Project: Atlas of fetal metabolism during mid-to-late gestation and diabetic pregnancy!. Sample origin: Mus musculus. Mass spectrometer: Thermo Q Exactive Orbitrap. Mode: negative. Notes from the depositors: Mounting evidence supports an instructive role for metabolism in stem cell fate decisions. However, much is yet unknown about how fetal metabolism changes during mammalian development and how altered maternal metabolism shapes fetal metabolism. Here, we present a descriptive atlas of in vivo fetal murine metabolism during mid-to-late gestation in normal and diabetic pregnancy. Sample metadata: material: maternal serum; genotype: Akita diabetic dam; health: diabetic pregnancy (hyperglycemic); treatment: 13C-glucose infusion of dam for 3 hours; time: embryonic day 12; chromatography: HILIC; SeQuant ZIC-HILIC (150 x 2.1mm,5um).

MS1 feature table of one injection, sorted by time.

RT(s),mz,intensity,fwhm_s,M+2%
139,417.1174,8.7e4,58,-
139,172.9295,8.5e4,30,-
139,242.0060,8.2e4,30,-
142,173.9852,7.2e4,27,-
142,98.0231,6.6e4,272,-
142,130.0857,5.6e4,51,-
142,208.0058,5.0e4,33,-
142,139.0054,4.1e4,36,-
145,245.0919,4.8e5,46,-
145,89.0592,6.5e4,30,-
145,188.0336,6.1e4,43,-
145,116.0700,6.1e4,43,-
145,271.0940,5.4e4,46,-
148,99.0435,4.4e5,40,-
148,138.0180,8.1e4,64,-
148,415.0799,4.6e4,21,-
148,337.0373,4.1e4,27,-
151,133.0853,2.1e5,30,-
151,727.3699,1.0e5,27,-
151,418.1204,5.2e4,40,-
154,121.0391,4.1e5,34,-
154,98.9541,1.0e5,27,-
154,672.4000,5.7e4,39,-
154,227.1632,3.0e4,18,-
154,253.0850,2.7e4,130,-
157,241.0817,1.9e5,43,-
157,183.0303,9.6e4,42,-
157,217.0161,9.0e4,31,-
157,131.0333,8.1e4,65,-
157,174.0215,5.1e4,40,-
157,297.0966,3.6e4,40,-
157,295.0809,2.6e4,34,-
157,280.3189,2.6e4,15,-
160,176.0371,3.4e5,49,-
160,242.9816,2.5e5,50,-
160,144.0649,2.2e5,52,-
160,146.0265,1.6e5,46,-
160,99.0071,1.1e5,55,-
160,329.0992,3.5e4,37,-
160,235.1173,3.0e4,53,-
160,250.0901,2.9e4,18,-
160,637.3387,2.5e4,12,-
160,273.0288,2.5e4,44,-
160,87.0220,2.5e4,41,-
160,508.1687,2.2e4,15,-
163,361.0444,2.5e5,59,-
163,263.0583,1.5e5,49,-
163,144.0108,9.5e4,50,-
163,186.0756,7.2e4,62,-
163,160.0422,5.6e4,43,-
163,174.1120,4.8e4,34,-
163,96.0075,3.4e4,248,-
163,191.0909,2.4e4,50,-
166,194.0113,5.5e4,37,-
166,184.9319,4.8e4,36,-
166,96.9585,3.9e4,31,-
166,304.0772,3.0e4,28,-
166,275.0486,2.7e4,38,-
166,219.0863,2.4e4,73,-
166,199.0167,2.1e4,16,-
169,142.0493,2.7e5,50,-
169,231.0762,1.3e5,50,-
169,211.0362,7.8e4,47,-
169,367.0800,4.5e4,19,-
169,167.0463,4.3e4,37,-
169,191.0809,3.1e4,47,-
169,174.0544,2.2e4,19,-
169,659.2448,2.1e4,41,-
172,85.0279,3.6e5,54,10
172,188.0008,1.8e5,31,-
172,188.0913,1.3e5,102,-
172,138.0544,1.3e5,50,-
172,177.0213,6.0e4,38,-
172,186.0546,5.6e4,47,-
172,208.0939,4.4e4,46,-
172,182.9284,4.3e4,35,-
172,224.0313,3.2e4,38,-
172,194.0441,2.2e4,13,-
172,326.1054,1.8e4,16,-
176,119.0697,2.3e5,38,-
176,199.0597,1.4e5,25,-
176,155.0697,1.1e5,22,-
176,151.0148,9.1e4,48,-
176,229.1432,7.4e4,80,-
176,100.0210,7.2e4,50,-
176,154.0619,5.8e4,22,-
176,182.9317,5.5e4,25,-
176,153.0306,5.2e4,47,-
176,137.0340,5.0e4,57,-
176,151.0055,4.3e4,38,-
176,113.0340,3.9e4,41,-
176,713.3544,3.7e4,25,-
176,87.0524,3.2e4,44,-
176,459.0923,3.1e4,22,-
176,169.0162,2.6e4,28,-
176,210.0429,2.2e4,70,-
179,183.0302,1.3e5,32,-
179,182.9559,1.0e5,70,-
179,353.0644,4.6e4,22,-
179,255.0873,3.4e4,51,-
179,114.0670,2.5e4,54,-
179,290.0619,2.5e4,32,-
179,87.0651,2.5e4,31,-
182,227.0659,1.1e5,35,-
182,445.0764,7.1e4,29,-
182,112.0217,6.1e4,41,-
182,162.0214,3.9e4,75,-
182,184.9510,3.6e4,75,-
182,204.0329,2.9e4,35,-
182,158.0444,2.6e4,51,-
182,249.0481,1.7e4,26,-
185,103.0266,1.1e5,12,-
185,80.9636,5.8e4,308,-
185,197.9618,5.4e4,32,-
185,233.0112,4.3e4,38,-
185,362.0650,3.0e4,19,-
185,284.0877,2.6e4,25,-
185,203.9957,2.1e4,26,-
185,90.0262,1.8e4,22,-
185,320.9760,1.6e4,38,-
188,262.0462,1.1e5,51,-
188,103.0495,1.1e5,35,-
188,182.8990,9.6e4,19,-
188,227.9958,9.1e4,38,-
188,184.9663,5.9e4,54,-
188,223.0791,3.0e4,55,-
188,266.0400,2.7e4,32,-
188,158.0595,2.7e4,38,-
188,152.0448,2.5e4,48,-
188,213.0106,2.3e4,25,-
188,204.0863,1.6e4,39,-
188,180.0652,1.5e4,35,-
191,115.0019,9.0e4,29,-
191,182.9711,8.7e4,42,-
191,415.1525,4.6e4,35,-
191,188.9378,4.4e4,121,-
191,203.0007,2.9e4,25,-
191,432.1388,2.4e4,22,-
191,220.0028,2.3e4,35,-
191,290.0280,2.3e4,118,-
191,138.9859,2.2e4,73,-
191,307.9555,2.1e4,29,-
191,204.9118,2.1e4,92,-
191,228.0693,1.8e4,26,-
191,111.0071,1.8e4,58,-
191,280.9018,1.5e4,48,-
191,134.0068,1.4e4,29,-
194,226.0471,7.7e4,38,-
194,298.9122,6.0e4,96,-
194,136.9897,5.8e4,32,-
194,103.0419,5.3e4,29,-
194,299.0888,2.7e4,64,-
194,298.9554,2.3e4,35,-
194,378.0302,2.2e4,32,-
194,238.9845,2.1e4,41,-
194,203.9878,2.1e4,29,-
194,428.0896,2.1e4,35,-
194,230.9849,1.9e4,61,-
194,181.0852,1.9e4,45,-
194,240.1422,1.2e4,19,-
198,259.0130,1.1e5,61,-
198,198.9528,1.0e5,152,-
198,263.0382,4.8e4,55,-
198,133.0506,2.7e4,86,-
198,279.9942,2.6e4,25,-
198,140.9765,2.3e4,76,-
198,436.1125,2.2e4,29,-
198,228.9306,1.5e4,25,-
198,164.9826,1.4e4,22,-
198,204.0356,1.4e4,25,-
201,222.0758,2.4e5,54,-
201,215.1023,6.8e4,67,-
201,116.9268,4.4e4,136,-
201,172.0600,4.4e4,105,-
201,107.0486,4.1e4,52,-
201,207.0861,3.5e4,55,-
201,392.9642,3.4e4,54,-
201,135.9434,3.2e4,210,-
201,410.0402,2.1e4,61,-
201,479.1217,1.8e4,51,-
201,312.0097,1.8e4,38,-
204,179.0335,4.3e5,39,-
204,132.0108,2.1e5,42,-
204,390.9674,9.3e4,45,-
204,440.0747,6.2e4,19,-
204,103.0121,4.6e4,10,-
204,215.0659,4.5e4,106,-
204,182.0443,3.3e4,39,-
204,240.0840,2.6e4,39,-
204,232.9233,1.9e4,42,-
204,358.8788,1.7e4,48,-
204,186.0391,1.4e4,22,-
207,182.9903,1.5e5,73,-
207,233.9829,1.1e5,26,-
207,423.0886,9.0e4,22,-
207,385.9659,5.2e4,22,-
207,336.8969,5.2e4,109,-
207,269.0784,4.2e4,102,-
207,446.9916,3.4e4,16,-
207,273.9756,3.3e4,19,-
207,200.0014,2.7e4,118,-
207,166.0209,2.6e4,66,-
207,212.9999,2.2e4,13,-
207,137.9389,1.5e4,32,-
207,704.3901,1.5e4,19,-
211,90.0172,2.1e5,45,-
211,171.0759,7.7e4,61,-
211,177.0390,6.0e4,51,-
211,211.9907,3.9e4,22,-
211,220.9349,3.9e4,124,-
211,211.9926,3.8e4,16,-
211,211.9182,3.2e4,29,-
211,121.0642,2.2e4,33,-
211,195.0318,1.9e4,45,-
211,132.0436,1.4e4,13,-
214,165.0541,2.0e5,38,-
214,182.9542,1.0e5,127,-
214,221.0288,9.8e4,51,-
214,276.9304,6.9e4,143,-
214,119.0486,4.9e4,51,-
214,184.9516,3.5e4,134,-
214,153.0176,3.1e4,35,-
214,221.0045,1.5e4,23,-
217,407.0133,2.3e5,23,28
217,402.0117,1.3e5,19,-
217,675.2906,5.4e4,26,-
217,309.0060,3.9e4,20,-
217,271.0576,2.6e4,51,-
217,248.1128,1.7e4,22,-
217,130.0211,1.6e4,26,-
220,145.0489,2.8e5,45,12
220,379.0138,2.7e5,23,11
220,161.0075,1.9e5,38,-
220,210.9846,6.3e4,38,-
220,122.0230,4.0e4,55,-
220,324.0015,3.9e4,19,-
220,411.0398,3.1e4,23,-
220,300.9857,2.5e4,26,-
220,275.9339,2.0e4,58,-
220,449.0235,2.0e4,16,-
220,135.0282,2.0e4,23,-
220,178.9924,1.9e4,20,-
220,214.9868,1.5e4,16,-
224,356.0277,3.4e5,23,-
224,185.0119,2.4e5,48,-
224,174.0544,1.7e5,38,-
224,164.0007,1.5e5,45,-
224,110.9740,1.1e5,29,-
224,370.9534,3.8e4,26,-
224,202.0708,3.5e4,68,-
224,341.0864,3.4e4,67,-
224,256.1544,3.1e4,20,-
224,148.0057,2.5e4,71,-
224,134.0456,2.2e4,73,-
224,382.0239,2.0e4,17,-
224,394.0908,2.0e4,17,-
224,250.9773,1.7e4,16,-
224,297.9160,1.7e4,20,-
224,144.1014,1.7e4,16,-
224,392.0298,1.6e4,29,-
227,103.0495,3.3e5,23,20
227,147.0646,9.6e4,58,-
227,190.0164,8.8e4,48,-
227,166.0392,4.6e4,45,-
227,166.0757,4.5e4,133,-
227,320.0866,2.9e4,48,-
227,377.1040,2.8e4,42,-
227,130.0646,2.7e4,23,-
227,197.0571,2.6e4,38,-
227,182.9759,2.4e4,16,-
230,112.0500,4.6e5,42,-
230,130.0493,4.3e5,48,-
230,103.0109,2.7e5,25,-
230,339.9814,1.0e5,32,-
230,373.0523,9.7e4,29,-
230,258.9199,9.5e4,140,-
230,100.0025,8.3e4,45,-
230,72.9915,6.4e4,35,-
230,103.0455,6.3e4,29,-
230,187.9983,5.5e4,42,-
230,400.0899,3.7e4,45,-
230,257.9235,3.4e4,140,-
230,488.1150,3.3e4,32,-
230,182.9791,3.0e4,48,-
230,167.0157,2.9e4,32,-
230,470.0066,2.4e4,96,-
230,166.0091,2.3e4,26,-
230,167.0522,2.2e4,76,-
230,417.9588,2.0e4,16,-
230,195.0226,1.8e4,20,-
233,103.0278,3.0e5,19,-
233,103.0101,2.1e5,13,-
233,103.0669,2.1e5,22,-
233,103.0419,1.4e5,45,-
233,105.0426,1.3e5,42,-
233,103.0314,6.8e4,29,-
233,120.0108,6.3e4,52,-
233,326.1230,3.8e4,55,-
233,175.0597,3.6e4,80,-
233,197.9564,2.9e4,121,-
233,94.9695,2.8e4,32,-
233,208.9742,2.8e4,80,-
233,225.1119,2.5e4,61,-
233,289.1392,2.5e4,35,-
233,362.9677,2.2e4,29,-
233,112.0387,2.2e4,79,-
233,385.1270,2.2e4,23,-
237,292.1390,9.3e4,45,-
237,103.0234,6.8e4,39,-
237,164.0924,5.1e4,39,-
237,190.0704,4.8e4,58,-
237,164.0141,4.3e4,32,-
237,188.0550,3.6e4,109,-
237,215.0719,3.6e4,19,-
237,164.0564,3.5e4,38,-
237,180.0322,3.1e4,102,-
237,203.0311,3.0e4,35,-
237,235.0711,2.8e4,28,-
237,354.9906,2.7e4,42,-
237,355.0143,2.3e4,35,-
237,332.1432,1.4e4,23,-
240,103.0267,3.0e5,52,-
240,103.0504,2.9e5,22,-
240,196.0270,2.4e5,45,-
240,103.0657,2.3e5,52,-
240,371.0326,1.8e5,55,-
240,115.0019,9.4e4,52,-
240,103.0246,8.0e4,39,-
240,103.0522,7.4e4,45,-
240,147.0435,6.2e4,39,-
240,410.0855,5.1e4,32,-
240,215.1274,5.0e4,71,-
240,179.0100,4.8e4,45,-
240,165.9935,4.7e4,48,-
240,163.0384,4.5e4,51,-
240,182.9739,3.7e4,41,-
240,166.0239,2.4e4,19,-
240,218.9951,2.3e4,22,-
240,259.9195,1.8e4,61,-
243,82.9525,1.6e5,32,-
243,84.9496,5.1e4,29,-
243,91.0378,4.5e4,15,-
243,338.0777,4.2e4,54,-
243,298.1588,4.0e4,45,-
243,131.0526,3.5e4,48,-
243,256.9181,3.4e4,19,-
243,272.9646,3.2e4,16,-
243,194.9045,2.9e4,93,-
243,148.0597,2.5e4,35,-
243,175.0232,2.3e4,79,-
243,182.0290,1.9e4,38,-
243,194.9385,1.9e4,67,-
246,89.0445,3.5e5,12,-
246,201.0561,3.0e5,32,-
246,92.0421,2.4e5,19,-
246,199.0365,7.1e4,48,-
246,133.0486,6.8e4,52,-
246,199.0268,6.6e4,39,-
246,339.0807,5.0e4,51,-
246,342.0908,4.3e4,55,-
246,327.0220,4.0e4,25,-
246,177.0752,3.8e4,74,-
246,137.0258,3.4e4,104,-
246,293.1423,2.7e4,45,-
246,427.1101,2.5e4,22,-
246,183.1011,2.2e4,99,-
246,167.0640,2.0e4,38,-
249,89.0346,2.6e5,23,-
249,89.0115,2.3e5,23,23
249,239.0387,2.2e5,35,-
249,89.0287,1.5e5,16,-
249,71.0123,1.3e5,68,-
249,337.0744,6.5e4,54,-
249,103.0532,6.4e4,42,-
249,317.0157,6.3e4,35,-
249,243.0609,5.2e4,41,-
249,115.0191,3.9e4,26,-
249,279.1242,3.6e4,19,-
249,166.9557,3.1e4,130,-
249,300.1437,3.1e4,26,-
249,161.0619,3.1e4,45,-
249,328.0439,3.0e4,26,-
249,160.0386,3.0e4,39,-
249,138.9398,2.5e4,106,-
249,85.0027,2.3e4,35,-
249,179.0576,2.0e4,35,-
249,210.0791,1.9e4,83,-
249,103.0549,1.7e4,28,-
252,245.0766,2.9e5,38,-
252,92.0434,1.5e5,32,-
252,250.0356,1.1e5,133,-
252,122.9659,8.7e4,136,-
252,184.9665,6.4e4,112,-
252,261.0208,4.9e4,29,-
252,296.0986,3.7e4,45,-
252,92.0458,3.3e4,29,-
252,410.1550,3.3e4,22,-
252,272.0175,2.9e4,140,-
252,250.1437,2.5e4,124,-
252,169.0604,1.7e4,42,-
